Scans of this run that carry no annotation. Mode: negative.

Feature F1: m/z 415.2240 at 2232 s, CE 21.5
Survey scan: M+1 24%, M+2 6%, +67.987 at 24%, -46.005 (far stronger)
**LARGE [33-100%]** 70.1182
**MEDIUM [8-33%]** 389.8074, 224.6228, 205.5618, 135.2504, 103.2111, 70.1224, 66.7724, 64.3372

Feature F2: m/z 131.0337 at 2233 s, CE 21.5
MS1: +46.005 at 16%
**LARGE [33-100%]** 87.0437, 68.9062
**MEDIUM [8-33%]** 131.0338, 113.9250, 85.0644, 68.9020
**SMALL [0-8%]** 113.0234, 60.9701

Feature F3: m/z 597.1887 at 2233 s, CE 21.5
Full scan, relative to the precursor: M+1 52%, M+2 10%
**LARGE [33-100%]** 158.9745, 115.9194
**MEDIUM [8-33%]** 112.9842, 100.9322
**SMALL [0-8%]** 245.7323, 237.2574, 196.1246, 166.2054, 131.8821

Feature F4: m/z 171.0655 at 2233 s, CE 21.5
**LARGE [33-100%]** 171.0656, 127.0751, 112.9842, 76.9561
**MEDIUM [8-33%]** 127.1112, 109.0646, 102.9553, 74.9604
**SMALL [0-8%]** 153.0539, 117.0074, 68.9941, 56.9159

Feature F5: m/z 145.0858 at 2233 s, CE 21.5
**LARGE [33-100%]** 145.0860, 115.9193, 101.0593, 100.9320, 99.0800, 83.0488
**MEDIUM [8-33%]** 116.9197
**SMALL [0-8%]** 116.9270, 110.9146

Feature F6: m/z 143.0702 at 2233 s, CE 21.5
**LARGE [33-100%]** 143.0700, 113.9248, 108.0959, 99.0437, 97.1119, 71.1011

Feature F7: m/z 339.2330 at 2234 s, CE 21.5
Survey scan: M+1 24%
**LARGE [33-100%]** 339.2330
**SMALL [0-8%]** 163.1115

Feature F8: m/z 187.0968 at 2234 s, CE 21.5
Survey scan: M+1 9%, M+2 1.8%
**LARGE [33-100%]** 187.0969, 125.0959
**MEDIUM [8-33%]** 159.8927, 158.8920, 143.8979, 142.8970
**SMALL [0-8%]** 175.9411, 169.0867, 143.1059, 143.0699, 141.1273, 129.0543, 126.0994, 125.0598, 116.9270, 115.9196, 99.9244, 97.0646, 70.0898, 70.0857, 59.0123

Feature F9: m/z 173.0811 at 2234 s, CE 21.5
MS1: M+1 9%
**LARGE [33-100%]** 173.0811, 111.0802
**MEDIUM [8-33%]** 112.9843
**SMALL [0-8%]** 162.0410, 156.8940, 155.8851, 129.0908, 129.0540, 128.8775, 127.1112, 112.0834, 111.0079, 104.9524, 78.9532, 76.9573, 59.0122

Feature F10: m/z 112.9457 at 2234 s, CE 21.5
**LARGE [33-100%]** 68.9942
**SMALL [0-8%]** 59.0487

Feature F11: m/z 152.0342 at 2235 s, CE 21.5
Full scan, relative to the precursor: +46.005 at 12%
**LARGE [33-100%]** 152.0343
**MEDIUM [8-33%]** 108.0440, 69.9744
**SMALL [0-8%]** 78.9575, 69.9785

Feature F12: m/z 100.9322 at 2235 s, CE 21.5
**LARGE [33-100%]** 100.9322
**SMALL [0-8%]** 69.9541

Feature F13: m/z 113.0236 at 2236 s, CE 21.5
**LARGE [33-100%]** 68.9942

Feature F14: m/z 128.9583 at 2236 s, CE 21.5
**LARGE [33-100%]** 101.0229, 85.0280
**MEDIUM [8-33%]** 56.8894

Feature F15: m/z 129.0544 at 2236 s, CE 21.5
**LARGE [33-100%]** 85.0280, 61.9867
**MEDIUM [8-33%]** 129.0544, 101.0230, 57.9629

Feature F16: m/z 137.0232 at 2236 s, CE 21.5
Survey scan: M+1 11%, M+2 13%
**LARGE [33-100%]** 137.0231, 108.0202, 93.0332
**MEDIUM [8-33%]** 93.0442

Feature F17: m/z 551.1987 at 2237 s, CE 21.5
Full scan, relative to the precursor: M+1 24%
**LARGE [33-100%]** 112.9842
**MEDIUM [8-33%]** 68.9942

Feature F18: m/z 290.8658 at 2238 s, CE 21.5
**LARGE [33-100%]** 258.8757
**MEDIUM [8-33%]** 164.8881
**SMALL [0-8%]** 290.8662, 258.8474, 112.9840

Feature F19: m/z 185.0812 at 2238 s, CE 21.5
**LARGE [33-100%]** 185.0810, 156.8937, 141.0909, 140.8988
**MEDIUM [8-33%]** 125.0960
**SMALL [0-8%]** 123.0798, 113.0957, 97.0644

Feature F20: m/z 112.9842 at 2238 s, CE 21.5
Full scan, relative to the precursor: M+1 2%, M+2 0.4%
**LARGE [33-100%]** 68.9942
**MEDIUM [8-33%]** 112.9842

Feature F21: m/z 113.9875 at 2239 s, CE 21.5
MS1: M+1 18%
**LARGE [33-100%]** 69.9976, 68.9942
**MEDIUM [8-33%]** 113.9876
**SMALL [0-8%]** 59.0487

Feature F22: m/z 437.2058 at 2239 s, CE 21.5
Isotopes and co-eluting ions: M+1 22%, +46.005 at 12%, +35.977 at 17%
**LARGE [33-100%]** 112.9842
**MEDIUM [8-33%]** 68.9942

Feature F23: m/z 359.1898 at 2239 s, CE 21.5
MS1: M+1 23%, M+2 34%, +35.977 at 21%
**LARGE [33-100%]** 359.1873, 295.1807, 233.1655, 112.9844, 71.0292
**MEDIUM [8-33%]** 344.9738, 320.1782, 276.2932, 235.8313, 215.9473, 126.1053, 82.0968, 72.0816

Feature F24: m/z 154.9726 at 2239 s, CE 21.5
**LARGE [33-100%]** 112.9842
**MEDIUM [8-33%]** 68.9942, 60.9856, 58.9899
**SMALL [0-8%]** 154.9722, 111.0799, 111.0437, 101.0371

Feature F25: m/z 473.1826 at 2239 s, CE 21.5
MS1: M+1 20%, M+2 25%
**LARGE [33-100%]** 112.9842
**MEDIUM [8-33%]** 68.9942
**SMALL [0-8%]** 236.2301, 198.2541, 102.0446

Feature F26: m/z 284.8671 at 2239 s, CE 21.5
**LARGE [33-100%]** 252.8770
**MEDIUM [8-33%]** 158.8896, 112.9845
**SMALL [0-8%]** 252.8511, 251.9366, 219.1018, 144.8573

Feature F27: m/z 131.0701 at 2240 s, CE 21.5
**LARGE [33-100%]** 131.0700, 87.0436, 85.0643
**MEDIUM [8-33%]** 113.9251, 71.1017

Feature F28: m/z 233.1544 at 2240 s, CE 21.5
**LARGE [33-100%]** 233.1523, 201.9402, 200.9392
**MEDIUM [8-33%]** 188.9420, 159.8929, 158.8919, 157.8839, 138.9988, 112.9842
**SMALL [0-8%]** 201.8654, 200.8660, 189.9397, 176.9409, 175.8876, 162.8573, 159.0651, 158.8826, 117.9607, 97.0648, 83.0492, 70.8951, 70.8909

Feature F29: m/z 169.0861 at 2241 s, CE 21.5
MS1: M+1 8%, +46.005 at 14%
**LARGE [33-100%]** 169.0861, 125.0958
**MEDIUM [8-33%]** 125.0594
**SMALL [0-8%]** 149.9101, 123.0797, 97.0646, 97.0278, 71.0486

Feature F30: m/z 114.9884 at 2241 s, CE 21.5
**LARGE [33-100%]** 68.9943
**MEDIUM [8-33%]** 114.9884, 99.9243, 70.9265
**SMALL [0-8%]** 97.9296, 71.0486, 71.0123, 59.0123

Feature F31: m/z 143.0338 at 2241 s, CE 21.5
**LARGE [33-100%]** 143.0337, 99.0436, 75.0072, 63.9729

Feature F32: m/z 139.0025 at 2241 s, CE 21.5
**LARGE [33-100%]** 139.0040, 111.0074, 96.9587
**MEDIUM [8-33%]** 108.9398, 95.0125

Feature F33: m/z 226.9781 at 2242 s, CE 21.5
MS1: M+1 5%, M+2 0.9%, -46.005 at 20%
**LARGE [33-100%]** 112.9842
**MEDIUM [8-33%]** 68.9942

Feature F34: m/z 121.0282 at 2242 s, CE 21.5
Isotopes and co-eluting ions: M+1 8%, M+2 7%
**LARGE [33-100%]** 121.0282
**MEDIUM [8-33%]** 70.5634
**SMALL [0-8%]** 94.0285, 72.1225, 70.5602, 61.3359, 58.4008, 51.6485

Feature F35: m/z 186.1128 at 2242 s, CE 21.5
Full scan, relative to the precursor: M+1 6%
**LARGE [33-100%]** 186.1127, 125.0959
**MEDIUM [8-33%]** 158.8921, 142.8968
**SMALL [0-8%]** 173.1698, 169.0862, 143.0701, 142.0947, 124.9128, 112.9841, 99.9245, 97.0643, 53.0804

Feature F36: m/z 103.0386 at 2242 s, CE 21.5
**LARGE [33-100%]** 57.0331
**MEDIUM [8-33%]** 103.0385, 59.0486, 59.0123

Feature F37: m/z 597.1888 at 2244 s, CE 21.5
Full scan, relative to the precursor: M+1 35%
**LARGE [33-100%]** 158.9744, 115.9193
**MEDIUM [8-33%]** 112.9842, 100.9321, 70.9417
**SMALL [0-8%]** 367.7340

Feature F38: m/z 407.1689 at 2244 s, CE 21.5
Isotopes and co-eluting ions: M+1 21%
**LARGE [33-100%]** 112.9842, 69.0768
**MEDIUM [8-33%]** 68.9942
**SMALL [0-8%]** 299.0910, 197.9225

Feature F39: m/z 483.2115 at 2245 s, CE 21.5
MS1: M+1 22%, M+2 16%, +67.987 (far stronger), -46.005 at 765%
**LARGE [33-100%]** 158.9742, 115.9193, 112.9840, 71.1048
**MEDIUM [8-33%]** 437.5213, 387.4167, 100.9324, 99.0425, 77.9334, 71.0994

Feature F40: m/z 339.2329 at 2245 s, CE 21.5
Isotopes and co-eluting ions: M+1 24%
**LARGE [33-100%]** 339.2329
**SMALL [0-8%]** 163.1115

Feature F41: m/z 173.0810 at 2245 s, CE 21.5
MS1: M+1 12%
**LARGE [33-100%]** 173.0810, 111.0802
**MEDIUM [8-33%]** 112.9843
**SMALL [0-8%]** 156.8936, 155.8860, 129.8785, 129.0909, 129.0545, 87.0074, 78.9531, 76.9573, 60.0809, 59.0123

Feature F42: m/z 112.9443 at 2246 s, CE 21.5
**LARGE [33-100%]** 68.9942
**SMALL [0-8%]** 59.0487

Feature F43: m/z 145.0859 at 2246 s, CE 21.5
**LARGE [33-100%]** 145.0857, 115.9194, 101.0593, 100.9321, 83.0487
**MEDIUM [8-33%]** 99.0802
**SMALL [0-8%]** 116.9192, 112.0102, 107.1148, 99.9248, 77.9048

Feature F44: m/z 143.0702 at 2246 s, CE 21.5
**LARGE [33-100%]** 143.0699, 113.9250, 106.9865, 99.0435, 71.1024
**MEDIUM [8-33%]** 98.0628, 53.9886

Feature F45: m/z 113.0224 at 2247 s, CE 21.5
**LARGE [33-100%]** 68.9942

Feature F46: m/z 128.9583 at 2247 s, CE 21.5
**LARGE [33-100%]** 101.0229, 85.0280
**MEDIUM [8-33%]** 118.0014

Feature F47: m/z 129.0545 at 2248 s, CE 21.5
**LARGE [33-100%]** 129.0545, 85.0279, 71.0853
**MEDIUM [8-33%]** 101.0230, 66.0741, 65.0296, 61.9870

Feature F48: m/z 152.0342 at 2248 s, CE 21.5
**LARGE [33-100%]** 152.0343
**MEDIUM [8-33%]** 108.0441
**SMALL [0-8%]** 127.9999, 122.0359, 78.9571, 62.0851, 54.9555

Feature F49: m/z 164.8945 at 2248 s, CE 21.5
**LARGE [33-100%]** 164.8951
**MEDIUM [8-33%]** 121.0281, 71.1022
**SMALL [0-8%]** 137.0340, 137.0237, 133.1355, 133.0913, 127.8692, 121.0645, 93.0331

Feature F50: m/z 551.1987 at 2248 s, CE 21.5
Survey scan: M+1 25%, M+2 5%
**LARGE [33-100%]** 112.9842
**MEDIUM [8-33%]** 68.9942

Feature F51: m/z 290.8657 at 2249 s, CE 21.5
**LARGE [33-100%]** 258.8756
**MEDIUM [8-33%]** 164.8881, 70.0584
**SMALL [0-8%]** 290.8656, 258.8478, 112.9839

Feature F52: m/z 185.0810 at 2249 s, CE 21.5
**LARGE [33-100%]** 185.0811, 156.8937, 141.0908, 140.8987
**MEDIUM [8-33%]** 125.0958
**SMALL [0-8%]** 174.1091, 167.0701, 141.0547, 123.0801, 97.0642, 78.9658, 53.0174

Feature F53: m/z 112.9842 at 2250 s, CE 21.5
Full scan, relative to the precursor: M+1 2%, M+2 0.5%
**LARGE [33-100%]** 68.9942
**MEDIUM [8-33%]** 112.9842

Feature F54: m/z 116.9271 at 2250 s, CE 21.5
**LARGE [33-100%]** 116.9271
**MEDIUM [8-33%]** 99.9243
**SMALL [0-8%]** 100.9243, 99.0072, 73.0279, 71.0490

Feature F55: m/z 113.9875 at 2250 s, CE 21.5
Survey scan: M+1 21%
**LARGE [33-100%]** 69.9976, 68.9942
**MEDIUM [8-33%]** 113.9876
**SMALL [0-8%]** 59.0487, 57.0330

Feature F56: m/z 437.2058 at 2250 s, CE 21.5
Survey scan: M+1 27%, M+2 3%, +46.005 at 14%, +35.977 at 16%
**LARGE [33-100%]** 112.9842
**MEDIUM [8-33%]** 68.9942

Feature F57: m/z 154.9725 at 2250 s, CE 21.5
**LARGE [33-100%]** 112.9842
**MEDIUM [8-33%]** 68.9942, 60.9856, 58.9899
**SMALL [0-8%]** 154.9726, 111.0438, 101.0371

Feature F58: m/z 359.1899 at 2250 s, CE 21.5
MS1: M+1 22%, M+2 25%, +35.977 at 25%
**LARGE [33-100%]** 295.1820, 233.1646, 112.9842
**MEDIUM [8-33%]** 273.7437, 257.2080, 183.9753, 107.0464

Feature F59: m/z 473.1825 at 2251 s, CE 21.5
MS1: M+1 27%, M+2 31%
**LARGE [33-100%]** 112.9842
**MEDIUM [8-33%]** 68.9942
**SMALL [0-8%]** 346.3721, 101.1048, 83.9741

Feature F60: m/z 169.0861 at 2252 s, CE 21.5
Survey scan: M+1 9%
**LARGE [33-100%]** 169.0858, 125.0958
**MEDIUM [8-33%]** 125.0596, 97.0643, 71.0487, 70.8942
**SMALL [0-8%]** 158.9985, 150.9883, 141.0910, 126.0988, 123.0809, 85.0276, 83.0484, 82.8784, 71.0123

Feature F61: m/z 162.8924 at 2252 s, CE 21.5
**LARGE [33-100%]** 162.8925
**SMALL [0-8%]** 119.0490, 119.0125, 118.9913, 70.1032, 70.0990

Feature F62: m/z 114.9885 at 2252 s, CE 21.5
**LARGE [33-100%]** 68.9942
**MEDIUM [8-33%]** 114.9887, 99.9242, 71.0122, 70.9250
**SMALL [0-8%]** 97.9296, 71.0487, 67.0584, 59.0486

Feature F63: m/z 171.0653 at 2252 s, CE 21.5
**LARGE [33-100%]** 171.0652, 127.0752, 112.9842, 76.9560, 74.9604
**MEDIUM [8-33%]** 127.1115, 109.0642, 102.9554
**SMALL [0-8%]** 111.0797, 68.9941, 59.0122

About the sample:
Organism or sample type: Solanum lycopersicum
Acquired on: Thermo Q Exactive Plus Orbitrap
Study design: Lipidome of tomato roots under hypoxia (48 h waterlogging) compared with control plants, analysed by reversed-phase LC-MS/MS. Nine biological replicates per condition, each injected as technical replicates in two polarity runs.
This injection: extract: isopropanol/chloroform/methanol lipid extraction; method: C30 reversed phase, negative mode; strain: Moneymaker; treatment: control (no waterlogging); material: roots
Study: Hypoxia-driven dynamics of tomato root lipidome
